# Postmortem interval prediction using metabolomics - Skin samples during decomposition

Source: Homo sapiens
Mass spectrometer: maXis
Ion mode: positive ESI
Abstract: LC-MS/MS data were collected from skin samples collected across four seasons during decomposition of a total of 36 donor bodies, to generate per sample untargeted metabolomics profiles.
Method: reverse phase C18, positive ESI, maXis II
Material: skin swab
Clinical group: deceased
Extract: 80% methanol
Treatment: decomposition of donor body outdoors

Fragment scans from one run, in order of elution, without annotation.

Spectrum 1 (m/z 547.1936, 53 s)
233.005|2; 233.025|2; 233.075|17; 234.086|6; 261.122|1; 283.023|2;
291.031|2; 305.132|2; 330.825|2; 336.965|2; 337.010|2; 337.106|100;
338.102|14; 338.800|2; 339.112|7; 341.074|2; 359.205|2; 413.258|2

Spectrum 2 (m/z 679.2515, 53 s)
105.031|3; 163.083|2; 196.041|2; 209.031|2; 293.038|2; 337.103|55;
337.282|2; 338.054|3; 338.110|14; 365.003|3; 365.029|2; 365.061|5;
365.136|100; 366.143|30; 370.033|2; 380.724|2; 471.045|2; 603.005|2

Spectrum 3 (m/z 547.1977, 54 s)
115.952|1; 205.091|1; 231.094|2; 233.005|2; 233.073|12; 234.084|1;
235.099|3; 261.109|2; 316.954|1; 337.102|100; 337.226|2; 338.058|2;
338.107|23; 339.110|6; 365.050|1; 365.128|2; 395.026|2; 527.327|2

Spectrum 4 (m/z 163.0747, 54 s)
99.083|23; 105.037|100

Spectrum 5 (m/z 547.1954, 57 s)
104.064|2; 149.063|2; 157.046|2; 174.031|2; 220.999|2; 233.024|3;
233.081|11; 234.087|5; 261.068|2; 337.026|8; 337.104|100; 338.046|2;
338.111|23; 339.043|2; 339.104|2; 365.131|2; 372.903|3; 401.268|2

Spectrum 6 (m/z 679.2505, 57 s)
149.063|2; 243.098|5; 268.148|2; 297.008|3; 336.199|3; 337.036|2;
337.107|62; 338.081|9; 338.108|12; 365.057|8; 365.138|100; 366.138|17;
367.092|2; 367.147|6; 399.010|2; 435.019|2; 441.291|2; 474.027|2

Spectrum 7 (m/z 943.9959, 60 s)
261.080|12; 341.006|9; 372.009|6; 400.997|6; 471.032|11; 478.053|11;
490.905|8; 623.159|10; 663.894|8; 748.967|4; 755.921|5; 789.941|7;
943.999|100

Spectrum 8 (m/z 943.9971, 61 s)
241.148|79; 297.130|56; 337.093|100; 338.109|79; 397.901|56; 399.071|79;
431.031|27; 565.967|47; 606.169|23; 610.946|66; 645.117|81; 789.988|48;
867.261|53; 888.856|45

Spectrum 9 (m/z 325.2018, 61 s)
105.033|14; 149.074|16; 151.040|16; 157.002|11; 181.041|11; 201.067|7;
223.061|18; 245.098|12; 257.100|9; 260.055|9; 265.255|10; 269.108|8;
283.268|9; 285.002|11; 285.069|10; 285.284|11; 307.132|9; 325.200|100

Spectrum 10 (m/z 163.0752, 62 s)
105.036|29; 163.073|100

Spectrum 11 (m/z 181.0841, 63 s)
116.947|16; 159.967|40; 163.085|25; 163.124|6; 165.098|19; 165.118|15;
177.986|14; 181.082|100

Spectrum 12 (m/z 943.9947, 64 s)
281.108|7; 306.869|12; 321.890|11; 337.084|12; 388.932|9; 416.960|8;
433.932|10; 593.014|8; 657.972|4; 663.347|7; 673.077|12; 674.884|6;
678.933|7; 748.080|7; 755.876|8; 772.902|6; 939.494|7; 943.994|100

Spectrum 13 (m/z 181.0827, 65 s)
93.065|51; 109.096|71; 123.049|66; 137.086|40; 165.114|100; 173.032|57

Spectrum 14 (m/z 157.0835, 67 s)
97.062|19; 111.066|6; 157.082|100

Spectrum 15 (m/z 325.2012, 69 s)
101.992|45; 105.037|72; 133.074|70; 160.971|74; 178.840|84; 197.055|66;
200.996|43; 227.198|49; 229.189|47; 251.033|45; 258.074|74; 282.970|53;
301.088|59; 319.053|51; 323.052|74; 323.085|100; 323.111|67; 323.163|64

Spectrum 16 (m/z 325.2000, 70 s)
112.078|88; 125.126|77; 178.999|69; 195.046|32; 210.995|47; 213.189|49;
261.092|27; 265.255|51; 274.157|77; 285.011|100; 301.103|61; 306.139|20;
308.073|73

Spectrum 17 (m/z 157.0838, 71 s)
93.072|11; 97.068|9; 111.080|7; 111.115|8; 125.005|8; 131.976|8;
140.083|5; 157.082|100

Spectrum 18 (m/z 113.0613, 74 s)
113.036|30; 113.062|100; 113.089|17; 113.221|8

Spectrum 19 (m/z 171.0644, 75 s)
111.048|57; 114.941|31; 125.101|87; 139.035|100; 143.079|69; 144.000|76;
155.111|79

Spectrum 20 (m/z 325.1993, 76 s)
112.126|56; 153.059|52; 163.144|71; 183.035|44; 185.046|55; 195.083|52;
195.105|100; 199.071|55; 200.103|48; 244.021|94; 246.776|44; 247.843|40;
248.082|28; 248.171|13; 265.256|59; 305.063|67; 306.947|57; 323.092|28

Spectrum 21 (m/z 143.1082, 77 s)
97.102|15; 107.084|20; 125.056|13; 125.095|45; 141.054|25; 143.105|100

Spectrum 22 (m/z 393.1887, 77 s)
110.074|9; 183.084|14; 183.104|19; 195.064|14; 206.973|11; 209.078|11;
233.034|10; 233.078|100; 234.077|19; 235.047|9; 235.117|14; 240.888|8;
254.133|12; 303.186|8; 347.192|13; 351.138|10; 355.149|8; 360.258|9

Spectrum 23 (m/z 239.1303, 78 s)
97.095|10; 105.031|18; 117.090|10; 163.075|100; 189.124|2; 192.039|9;
235.091|9; 239.132|8

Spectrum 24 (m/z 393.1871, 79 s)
133.921|8; 167.144|5; 181.085|6; 183.089|13; 209.062|6; 222.081|9;
233.037|8; 233.082|100; 234.077|24; 235.071|5; 236.059|6; 250.992|6;
260.099|5; 261.113|11; 290.031|7; 303.188|6; 333.212|6; 389.251|6

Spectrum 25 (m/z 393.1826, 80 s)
103.076|9; 129.089|4; 135.049|6; 165.084|7; 166.102|4; 183.085|6;
183.103|11; 192.084|6; 232.054|5; 233.012|5; 233.080|100; 234.078|17;
250.137|5; 253.053|6; 261.113|5; 291.081|7; 294.222|6; 386.922|6

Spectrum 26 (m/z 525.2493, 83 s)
205.832|6; 243.068|5; 268.052|10; 283.018|5; 293.023|6; 315.137|6;
325.196|11; 335.167|5; 337.061|12; 337.111|13; 338.107|8; 365.080|13;
365.135|100; 366.145|26; 367.148|12; 372.112|6; 373.682|6; 387.025|6

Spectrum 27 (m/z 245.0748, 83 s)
105.075|80; 129.087|95; 139.041|95; 151.039|70; 199.054|86; 199.070|100;
216.991|83; 217.081|98; 226.166|81; 227.064|63; 229.084|66; 235.093|86

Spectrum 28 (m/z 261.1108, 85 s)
107.080|5; 144.106|1; 153.075|3; 179.109|4; 185.094|1; 199.071|7;
210.112|5; 212.027|4; 242.154|2; 245.043|4; 255.121|4; 261.109|100

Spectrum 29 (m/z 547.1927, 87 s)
160.981|2; 163.062|2; 193.949|3; 227.037|2; 233.083|11; 252.779|2;
261.117|4; 268.160|2; 336.970|2; 337.015|4; 337.103|100; 338.109|18;
339.116|2; 383.030|2; 389.102|2; 389.153|2; 482.081|2; 545.419|2

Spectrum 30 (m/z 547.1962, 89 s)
233.082|11; 234.085|1; 270.099|1; 311.045|2; 323.149|1; 334.138|1;
336.970|2; 337.035|6; 337.105|100; 338.032|1; 338.112|19; 339.111|3;
339.830|1; 365.126|1; 366.146|1; 408.057|1; 408.068|1; 429.009|1

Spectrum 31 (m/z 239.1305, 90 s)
123.027|12; 163.072|100; 163.116|15; 164.074|22; 181.080|9; 192.107|16;
233.019|3; 239.127|13

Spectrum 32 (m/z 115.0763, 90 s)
97.063|16; 115.074|100

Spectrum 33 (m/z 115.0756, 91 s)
97.063|28; 115.079|100

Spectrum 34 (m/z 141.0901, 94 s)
95.002|23; 95.086|19; 97.062|28; 113.100|46; 117.962|16; 125.097|12;
131.972|13; 141.093|100

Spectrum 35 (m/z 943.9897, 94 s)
271.049|7; 320.134|11; 369.167|11; 441.078|7; 566.952|10; 598.239|6;
632.027|8; 634.309|4; 698.050|8; 848.945|3; 943.999|100

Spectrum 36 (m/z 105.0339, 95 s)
104.074|17; 105.034|100

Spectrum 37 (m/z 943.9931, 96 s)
293.156|4; 382.978|7; 413.155|7; 428.933|3; 429.486|3; 430.314|6;
430.411|2; 527.933|9; 534.598|4; 579.907|10; 581.092|3; 590.970|5;
664.367|7; 743.318|5; 771.109|4; 854.242|7; 944.002|100

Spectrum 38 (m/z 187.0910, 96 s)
127.087|16; 146.968|10; 151.070|8; 163.016|18; 168.107|4; 181.940|6;
181.960|7; 187.090|100

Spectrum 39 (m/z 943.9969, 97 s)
181.071|90; 259.948|98; 383.080|92; 398.926|76; 413.126|96; 453.952|61;
457.124|67; 545.962|100; 590.035|35; 591.954|98; 616.277|35; 715.122|51;
776.113|31; 812.790|71; 853.818|53; 902.989|55

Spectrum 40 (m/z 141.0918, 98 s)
97.055|20; 97.069|23; 98.068|14; 113.046|12; 113.096|20; 123.076|15;
124.050|14; 130.022|18; 131.972|13; 141.089|100

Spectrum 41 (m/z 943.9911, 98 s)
233.085|8; 267.132|16; 321.199|9; 337.112|7; 357.132|6; 374.050|6;
427.018|8; 436.000|9; 477.078|11; 480.472|7; 483.128|11; 564.933|10;
605.198|7; 615.179|9; 664.336|8; 740.985|7; 846.998|7; 943.998|100

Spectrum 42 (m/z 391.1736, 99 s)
167.042|3; 181.083|3; 182.044|5; 183.083|5; 199.038|11; 232.929|3;
233.030|5; 233.076|100; 234.084|17; 235.095|6; 241.110|3; 341.261|3;
349.091|3; 352.164|5; 369.127|5; 369.355|3; 373.179|3; 389.097|5

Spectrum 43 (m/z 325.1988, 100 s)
80.954|14; 105.023|17; 162.045|21; 170.119|15; 197.003|15; 215.026|15;
223.126|18; 239.015|17; 254.069|15; 255.162|16; 265.268|24; 268.037|18;
284.240|16; 291.186|17; 307.050|24; 318.063|13; 323.101|14; 325.202|100

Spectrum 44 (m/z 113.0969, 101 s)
95.047|9; 113.098|100

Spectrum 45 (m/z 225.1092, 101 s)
151.107|96; 181.046|75; 189.090|68; 197.133|66; 207.084|100; 209.166|98;
221.036|77

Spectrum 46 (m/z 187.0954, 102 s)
99.041|11; 141.095|9; 144.987|7; 159.958|7; 159.976|8; 163.944|8;
167.101|10; 168.113|10; 168.995|5; 169.093|5; 169.129|4; 171.103|8;
182.105|2; 182.220|2; 187.096|100

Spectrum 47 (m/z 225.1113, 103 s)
105.018|16; 124.087|19; 185.033|17; 207.150|15; 209.085|4; 213.068|9;
217.020|14; 223.047|14; 225.111|100

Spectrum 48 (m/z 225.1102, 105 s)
105.032|12; 109.848|3; 122.103|11; 135.125|14; 149.055|11; 182.050|10;
189.132|9; 207.057|3; 209.134|9; 225.112|100

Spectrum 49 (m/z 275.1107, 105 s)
213.023|7; 214.044|17; 229.044|9; 229.935|17; 233.065|15; 241.098|12;
244.096|11; 256.115|16; 257.237|11; 259.114|13; 273.059|23; 275.110|100

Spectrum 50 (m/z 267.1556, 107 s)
109.050|100; 149.061|46; 163.033|58; 183.055|84; 212.991|82; 226.899|38;
235.097|81; 247.098|59; 249.062|51; 261.051|78; 265.153|54

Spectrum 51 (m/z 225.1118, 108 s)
93.072|10; 97.100|9; 118.914|10; 126.966|13; 189.088|10; 196.162|16;
207.015|9; 207.072|8; 207.143|17; 209.975|5; 215.073|16; 220.993|12;
225.108|100

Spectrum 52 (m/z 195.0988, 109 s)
97.984|12; 109.110|3; 135.107|13; 137.060|11; 139.029|12; 195.102|100

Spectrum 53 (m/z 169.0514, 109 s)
162.986|13; 169.050|100

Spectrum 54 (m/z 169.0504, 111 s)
94.057|19; 105.032|7; 107.090|12; 109.029|12; 151.080|13; 165.163|6;
169.053|100

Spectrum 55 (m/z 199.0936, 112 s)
178.973|7; 183.035|6; 183.065|6; 183.091|9; 199.094|100

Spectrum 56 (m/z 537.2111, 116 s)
99.044|2; 223.094|2; 225.112|10; 234.083|2; 252.969|2; 261.105|2;
275.032|2; 303.078|3; 319.077|2; 325.200|2; 335.213|2; 337.105|100;
338.080|6; 338.117|19; 339.040|2; 339.121|4; 365.126|2; 435.139|2

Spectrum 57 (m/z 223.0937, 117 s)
121.067|1; 177.061|2; 205.087|4; 209.043|2; 223.093|100

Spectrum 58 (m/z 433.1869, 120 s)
93.067|4; 169.024|10; 192.018|5; 202.109|5; 223.095|31; 224.098|10;
225.105|5; 233.079|100; 234.077|18; 251.044|5; 257.066|6; 261.111|9;
271.050|4; 271.117|11; 303.113|5; 306.094|6; 431.184|4; 431.212|6

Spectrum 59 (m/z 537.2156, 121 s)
213.039|5; 221.023|5; 225.080|8; 297.072|5; 297.132|5; 303.089|24;
304.088|6; 325.154|7; 337.002|6; 337.042|10; 337.104|100; 338.024|6;
338.101|35; 339.122|5; 365.114|5; 365.139|5; 435.116|6; 475.307|5

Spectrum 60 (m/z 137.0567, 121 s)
137.051|100

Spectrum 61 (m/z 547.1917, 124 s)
202.119|1; 233.081|12; 234.071|2; 260.045|1; 261.119|1; 265.070|1;
265.141|1; 283.021|2; 292.092|1; 336.988|2; 337.105|100; 338.105|21;
346.038|1; 383.097|2; 385.063|1; 387.071|1; 408.098|1; 545.187|2

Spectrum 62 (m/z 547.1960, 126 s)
205.049|2; 208.030|2; 233.047|5; 233.080|16; 233.156|2; 234.085|4;
285.167|3; 286.163|2; 303.061|2; 303.089|3; 337.013|2; 337.107|100;
337.985|2; 338.027|2; 338.109|20; 339.122|5; 365.128|2; 499.274|2

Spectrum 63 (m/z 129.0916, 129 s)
83.083|31; 87.082|15; 111.082|59; 129.093|100

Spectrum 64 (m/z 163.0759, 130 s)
105.000|9; 105.035|42; 120.073|15; 163.080|100

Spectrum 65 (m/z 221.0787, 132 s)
137.117|8; 180.024|3; 180.081|8; 201.042|7; 215.029|7; 221.082|100

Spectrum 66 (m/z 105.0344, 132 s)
105.032|100; 105.074|15

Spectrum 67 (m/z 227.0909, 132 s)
105.028|52; 122.068|49; 122.967|75; 140.043|54; 149.041|56; 149.092|61;
166.069|83; 167.073|96; 167.147|56; 181.003|69; 181.048|100; 183.061|51;
195.106|63; 204.963|49; 209.087|56; 211.095|97; 211.141|57; 225.085|82

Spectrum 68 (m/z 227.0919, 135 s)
101.022|10; 105.034|17; 127.075|8; 149.059|11; 166.055|10; 167.031|12;
167.047|14; 167.072|62; 178.061|24; 179.070|11; 181.080|16; 195.061|25;
199.093|13; 209.066|11; 209.121|11; 211.104|16; 212.055|10; 227.094|100

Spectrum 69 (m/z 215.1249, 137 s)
98.063|21; 99.044|17; 137.091|24; 139.043|3; 139.077|17; 144.001|14;
197.112|11; 198.152|19; 199.104|39; 215.127|100

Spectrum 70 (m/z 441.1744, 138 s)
126.036|12; 139.039|10; 141.050|13; 151.042|10; 201.037|15; 215.122|10;
233.074|100; 234.077|11; 241.142|9; 245.040|9; 251.090|11; 252.049|9;
256.956|9; 283.146|10; 292.152|9; 314.038|11; 338.096|9; 376.172|12

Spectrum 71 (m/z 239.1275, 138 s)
92.062|15; 99.049|14; 105.023|20; 123.011|11; 142.025|11; 159.075|11;
163.043|17; 163.077|100; 164.071|17; 166.041|9; 169.159|12; 171.106|16;
181.054|22; 197.021|8; 199.023|13; 201.059|12; 235.031|13; 239.125|74

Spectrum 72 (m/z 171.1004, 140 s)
100.986|19; 128.967|11; 154.095|15; 159.054|18; 171.099|100

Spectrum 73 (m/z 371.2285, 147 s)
125.102|10; 133.088|59; 135.107|8; 175.138|9; 177.116|55; 178.124|9;
198.112|8; 221.137|8; 229.054|7; 235.089|7; 261.048|7; 283.136|8;
323.085|9; 327.159|7; 369.162|7; 369.205|12; 369.291|9; 371.233|100

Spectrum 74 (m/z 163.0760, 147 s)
105.035|54; 121.057|11; 135.079|9; 135.118|5; 163.073|100
